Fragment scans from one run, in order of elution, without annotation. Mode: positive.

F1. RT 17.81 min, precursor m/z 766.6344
Product m/z = 86.0970; 111.1171; 146.9811; 184.0725; 185.0767; 255.2098; 337.2360; 355.2475; 367.3349; 764.5806; 764.6412; 766.6361
height = 4; 5; 6; 100; 6; 7; 7; 10; 10; 12; 5; 9

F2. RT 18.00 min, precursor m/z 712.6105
Product m/z = 115.0861; 184.0734; 709.6102; 710.6093; 712.6095
height = 6; 7; 5; 5; 100

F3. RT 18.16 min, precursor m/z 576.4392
Product m/z = 155.0110; 404.4251; 405.4293; 422.4354; 576.4390
height = 7; 44; 13; 8; 100

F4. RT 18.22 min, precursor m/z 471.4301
Product m/z = 471.4315
height = 100

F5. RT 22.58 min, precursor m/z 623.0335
Product m/z = 289.9435; 331.9535; 351.9590; 393.9688; 413.9766; 415.9739; 455.9870; 475.9915; 477.9881; 540.0063; 541.0094; 558.0150; 623.0316
height = 10; 19; 15; 37; 20; 19; 23; 25; 45; 90; 10; 28; 100

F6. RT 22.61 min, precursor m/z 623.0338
Product m/z = 125.9918; 289.9424; 331.9527; 351.9600; 393.9710; 413.9785; 415.9734; 455.9877; 475.9929; 477.9892; 540.0063; 541.0065; 558.0173; 623.0330
height = 10; 12; 20; 13; 27; 19; 14; 23; 29; 43; 80; 11; 36; 100

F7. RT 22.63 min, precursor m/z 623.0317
Product m/z = 289.9429; 331.9540; 351.9599; 393.9699; 413.9747; 415.9717; 455.9870; 475.9935; 477.9891; 540.0060; 541.0089; 558.0176; 623.0314
height = 10; 19; 12; 38; 19; 21; 25; 30; 41; 84; 10; 29; 100

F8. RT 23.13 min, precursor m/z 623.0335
Product m/z = 289.9425; 331.9535; 351.9621; 393.9696; 413.9758; 415.9716; 455.9889; 457.9808; 475.9937; 477.9887; 540.0063; 558.0146; 623.0321
height = 12; 21; 12; 28; 23; 17; 22; 10; 25; 37; 72; 29; 100

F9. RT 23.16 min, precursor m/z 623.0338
Product m/z = 289.9436; 331.9543; 351.9609; 393.9723; 413.9765; 415.9718; 455.9871; 457.9851; 475.9932; 477.9881; 540.0056; 541.0089; 558.0157; 623.0321
height = 10; 24; 14; 29; 21; 18; 28; 10; 29; 38; 84; 10; 37; 100

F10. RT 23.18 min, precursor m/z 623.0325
Product m/z = 289.9428; 331.9518; 351.9611; 393.9697; 413.9761; 415.9727; 455.9868; 475.9927; 477.9877; 540.0061; 541.0098; 558.0164; 623.0314
height = 10; 17; 12; 28; 20; 17; 20; 22; 36; 74; 10; 29; 100

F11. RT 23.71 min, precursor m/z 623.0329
Product m/z = 125.9915; 269.9359; 289.9436; 331.9543; 351.9596; 373.9627; 393.9710; 413.9763; 415.9718; 455.9863; 457.9836; 475.9930; 477.9891; 540.0063; 541.0099; 558.0161; 623.0315
height = 11; 11; 12; 21; 18; 10; 38; 19; 25; 31; 11; 30; 43; 100; 10; 33; 95

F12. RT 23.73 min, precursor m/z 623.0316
Product m/z = 269.9360; 289.9423; 331.9542; 351.9591; 353.9554; 393.9698; 413.9753; 415.9721; 455.9889; 457.9820; 475.9938; 477.9897; 540.0068; 541.0087; 558.0158; 623.0319
height = 14; 12; 22; 16; 10; 51; 18; 23; 32; 10; 37; 52; 94; 15; 38; 100

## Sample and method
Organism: Lamellodysidea (sponge)
Preparation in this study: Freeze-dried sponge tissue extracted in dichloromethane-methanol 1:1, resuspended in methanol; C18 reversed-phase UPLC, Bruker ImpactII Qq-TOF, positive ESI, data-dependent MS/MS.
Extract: dichloromethane-methanol (1:1)
Setting: Solomon Islands
Material: frozen sponge tissue
Method: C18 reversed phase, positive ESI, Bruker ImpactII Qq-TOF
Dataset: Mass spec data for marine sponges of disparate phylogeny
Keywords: Marine sponge, Natural products
